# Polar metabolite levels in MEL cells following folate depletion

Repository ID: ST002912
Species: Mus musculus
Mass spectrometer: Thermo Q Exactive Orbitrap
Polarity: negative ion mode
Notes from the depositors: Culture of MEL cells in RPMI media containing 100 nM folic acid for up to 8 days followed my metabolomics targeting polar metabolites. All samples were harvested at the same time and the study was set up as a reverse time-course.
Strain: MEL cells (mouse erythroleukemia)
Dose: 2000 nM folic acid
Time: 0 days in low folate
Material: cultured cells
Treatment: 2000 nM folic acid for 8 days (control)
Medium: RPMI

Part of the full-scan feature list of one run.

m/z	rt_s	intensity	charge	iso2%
295.071	633	1.1e5	-	-
260.089	633	9.8e4	-	-
157.088	633	7.3e4	-	-
168.955	633	7.2e4	-	-
336.328	633	6.8e4	-	-
363.039	633	6.6e4	-	-
143.035	633	5.8e4	-	-
428.059	633	5.4e4	-	-
361.040	633	5.4e4	-	-
185.119	633	4.0e4	-	-
505.032	633	3.1e4	-	-
129.068	633	3.1e4	-	-
91.765	633	3.0e4	-	-
502.982	633	2.5e4	-	-
390.038	635	5.0e5	-	-
247.031	635	4.0e5	-	-
419.069	635	3.7e5	1	-
239.017	635	3.1e5	-	-
321.047	635	2.7e5	-	-
130.999	635	2.1e5	-	-
142.999	635	1.8e5	-	-
405.030	635	1.7e5	-	-
425.004	635	1.1e5	-	-
343.030	635	1.0e5	-	-
115.077	635	9.5e4	-	-
293.014	635	8.8e4	-	-
293.998	635	8.2e4	-	-
172.971	635	8.0e4	-	-
166.997	635	6.8e4	-	-
174.013	635	6.7e4	-	-
243.024	635	6.3e4	-	-
381.033	635	6.0e4	-	-
188.021	635	5.9e4	-	-
100.041	635	5.9e4	-	-
190.932	635	5.8e4	-	-
265.021	635	5.1e4	-	-
127.015	635	5.0e4	-	-
107.934	635	4.9e4	-	-
109.041	635	4.9e4	-	-
186.957	635	4.8e4	-	-
228.967	635	4.5e4	-	-
146.971	635	4.1e4	-	-
128.971	635	2.9e4	-	-
407.099	637	2.1e5	-	-
423.041	637	1.8e5	-	-
246.978	637	1.6e5	-	-
208.047	637	1.3e5	-	-
88.012	637	1.1e5	-	-
372.972	637	1.1e5	-	-
173.017	637	8.7e4	-	-
580.261	637	7.4e4	-	-
233.079	637	7.1e4	-	-
487.022	637	6.9e4	-	-
143.072	637	6.4e4	-	-
228.029	637	5.7e4	-	-
191.091	637	4.2e4	-	-
147.089	637	4.1e4	-	-
154.015	637	3.2e4	-	-
147.078	637	3.1e4	-	-
163.025	640	2.9e5	-	-
312.061	640	2.3e5	-	-
337.043	640	2.0e5	-	-
213.002	640	1.7e5	-	-
390.983	640	1.7e5	-	-
94.993	640	1.6e5	-	-
200.021	640	1.2e5	-	-
140.012	640	9.7e4	-	-
152.036	640	9.5e4	-	-
192.974	640	7.6e4	-	-
154.948	640	7.6e4	-	-
169.099	640	6.3e4	-	-
168.082	640	5.8e4	-	-
163.062	640	5.4e4	-	-
356.977	640	4.3e4	-	-
116.935	640	4.2e4	-	-
127.052	640	3.5e4	-	-
96.978	642	2.5e5	-	-
201.052	642	1.4e5	-	-
336.063	642	1.2e5	-	-
112.012	642	1.1e5	-	-
160.950	642	8.0e4	-	-
111.020	642	6.8e4	-	-
440.073	642	6.6e4	-	-
266.089	642	5.9e4	-	-
157.051	642	5.7e4	-	-
184.048	642	4.0e4	-	-
140.036	642	3.2e4	-	-
518.930	642	2.8e4	-	-
480.984	644	4.1e5	1	-
427.055	644	2.9e5	-	-
384.083	644	2.1e5	-	-
125.900	644	2.0e5	-	-
250.973	644	1.7e5	-	-
219.063	644	1.5e5	-	-
502.953	644	1.4e5	1	-
442.088	644	1.4e5	-	-
322.046	644	7.8e4	-	-
185.082	644	6.0e4	-	-
103.004	647	5.2e5	-	-
451.051	647	1.6e5	-	-
406.033	647	1.2e5	-	-
435.056	647	1.1e5	-	-
232.925	647	9.9e4	-	-
401.017	647	7.4e4	-	-
426.059	647	7.3e4	-	-
326.189	647	6.3e4	-	-
424.043	647	6.1e4	-	-
310.980	647	5.2e4	-	-
519.053	647	4.7e4	-	-
174.963	647	4.0e4	-	-
406.045	647	3.9e4	-	-
407.029	649	4.9e5	1	-
361.019	649	4.6e5	-	-
71.014	649	3.9e5	-	-
357.001	649	3.8e5	-	-
425.039	649	3.6e5	-	-
288.997	649	3.6e5	-	-
174.947	649	2.9e5	-	-
423.024	649	1.5e5	-	-
307.008	649	1.3e5	-	-
379.030	649	1.0e5	-	-
273.003	649	1.0e5	-	-
254.914	649	1.0e5	-	-
190.973	649	9.7e4	-	-
314.907	649	8.3e4	-	-
136.963	649	7.7e4	-	-
261.039	649	7.5e4	-	-
246.074	649	7.1e4	-	-
294.985	649	6.5e4	-	-
330.954	649	6.3e4	-	-
332.032	651	3.3e5	-	-
125.901	651	2.6e5	-	-
350.043	651	2.4e5	-	-
254.698	651	2.2e5	-	-
216.929	651	2.0e5	-	-
118.952	651	1.8e5	-	-
403.557	651	1.7e5	-	-
345.024	651	1.6e5	-	-
133.065	651	1.4e5	-	-
143.108	651	1.4e5	-	-
382.552	651	1.3e5	-	-
98.974	651	1.1e5	-	-
325.042	651	1.0e5	-	-
221.061	651	9.6e4	-	-
338.990	651	6.6e4	-	-
348.038	651	5.7e4	-	-
87.045	651	4.9e4	-	-
159.067	651	4.9e4	-	-
355.043	651	4.7e4	-	-
187.098	651	4.1e4	-	-
308.993	653	5.6e5	-	-
176.936	653	3.4e5	-	-
132.963	653	3.4e5	-	-
132.973	653	2.6e5	-	-
348.027	653	2.2e5	-	-
303.013	653	1.5e5	-	-
230.992	653	1.4e5	-	-
159.011	653	1.2e5	-	-
252.974	653	7.8e4	-	-
188.972	656	2.6e5	-	-
387.012	656	2.5e5	-	-
316.955	656	2.1e5	-	-
154.997	656	1.9e5	-	-
119.017	656	1.1e5	-	-
199.002	656	9.1e4	-	-
238.977	656	8.7e4	-	-
168.082	656	6.4e4	-	-
136.986	656	5.9e4	-	-
321.065	658	2.9e5	-	-
133.055	658	2.7e5	-	-
603.968	658	2.5e5	-	-
235.992	658	1.9e5	-	-
312.465	658	1.4e5	-	-
171.140	658	1.2e5	-	-
136.041	658	1.0e5	-	-
423.056	658	1.0e5	-	-
766.025	658	8.5e4	-	-
505.690	658	6.4e4	-	-
535.949	660	5.5e5	1	-
525.465	660	5.2e5	2	-
152.928	660	4.6e5	-	-
625.937	660	3.9e5	1	17
789.453	660	2.2e5	-	-
314.966	660	2.1e5	-	-
161.046	660	2.1e5	-	-
536.448	660	1.7e5	2	-
281.464	660	1.6e5	-	-
796.035	660	1.6e5	-	-
392.905	660	1.5e5	-	-
583.968	660	1.3e5	-	-
293.487	660	1.2e5	-	-
264.976	660	1.2e5	-	-
587.981	660	1.2e5	-	-
426.053	660	1.2e5	-	-
506.295	660	9.4e4	-	-
584.940	660	9.1e4	-	-
563.937	660	8.8e4	-	-
445.055	660	8.1e4	-	-
96.985	660	7.9e4	-	-
505.619	660	7.7e4	-	-
